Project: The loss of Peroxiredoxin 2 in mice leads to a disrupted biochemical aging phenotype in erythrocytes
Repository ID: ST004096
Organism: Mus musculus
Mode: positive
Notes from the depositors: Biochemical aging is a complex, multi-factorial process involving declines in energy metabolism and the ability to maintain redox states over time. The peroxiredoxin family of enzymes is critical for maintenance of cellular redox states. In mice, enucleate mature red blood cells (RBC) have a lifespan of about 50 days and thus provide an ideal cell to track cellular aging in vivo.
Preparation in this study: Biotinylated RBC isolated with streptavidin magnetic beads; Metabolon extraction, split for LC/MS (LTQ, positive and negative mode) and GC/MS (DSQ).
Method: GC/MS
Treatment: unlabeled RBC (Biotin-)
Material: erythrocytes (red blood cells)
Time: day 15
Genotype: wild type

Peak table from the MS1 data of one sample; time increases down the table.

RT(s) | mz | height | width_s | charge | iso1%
713 | 301.2 | 6.3e4 | 1 | - | -
713 | 205.3 | 7.2e4 | 1 | - | -
714 | 206.5 | 1.2e5 | 2 | - | -
715 | 66.1 | 5.8e4 | 2 | - | -
715 | 209.2 | 1.0e5 | 5 | - | -
715 | 217.2 | 2.2e5 | 2 | - | -
715 | 313.2 | 1.5e5 | 1 | - | -
715 | 148.0 | 1.2e5 | 2 | - | -
715 | 295.6 | 8.9e4 | 2 | - | -
715 | 116.9 | 8.7e4 | 2 | - | -
715 | 195.1 | 7.0e4 | 1 | - | -
715 | 280.5 | 6.7e4 | 3 | - | -
715 | 384.2 | 6.2e4 | 1 | - | -
715 | 71.2 | 5.9e4 | 2 | - | -
715 | 75.9 | 5.8e4 | 2 | - | -
715 | 316.1 | 2.6e5 | 1 | 1 | 22
715 | 227.1 | 2.3e5 | 1 | - | -
715 | 611.1 | 2.1e5 | 1 | 1 | 57
715 | 341.2 | 2.0e5 | 1 | 1 | 27
715 | 72.0 | 1.9e5 | 1 | - | -
715 | 283.1 | 1.5e5 | 2 | 1 | 25
715 | 253.2 | 1.5e5 | 1 | - | -
715 | 285.1 | 1.5e5 | 1 | - | -
715 | 77.0 | 1.5e5 | 2 | - | -
715 | 269.2 | 1.4e5 | 1 | - | -
715 | 191.1 | 1.4e5 | 1 | - | -
715 | 385.3 | 1.3e5 | 1 | - | -
715 | 296.1 | 1.2e5 | 1 | - | -
715 | 135.1 | 1.1e5 | 1 | - | -
715 | 59.2 | 1.1e5 | 1 | - | -
715 | 129.0 | 1.1e5 | 1 | - | -
715 | 267.0 | 1.1e5 | 2 | - | -
715 | 243.2 | 9.9e4 | 1 | 1 | 24
715 | 295.0 | 9.5e4 | 1 | - | -
715 | 131.1 | 9.4e4 | 2 | - | -
715 | 55.1 | 9.1e4 | 1 | - | -
715 | 193.2 | 8.3e4 | 2 | - | -
715 | 93.1 | 8.1e4 | 2 | - | -
715 | 282.1 | 7.9e4 | 1 | - | -
715 | 268.1 | 7.7e4 | 1 | - | -
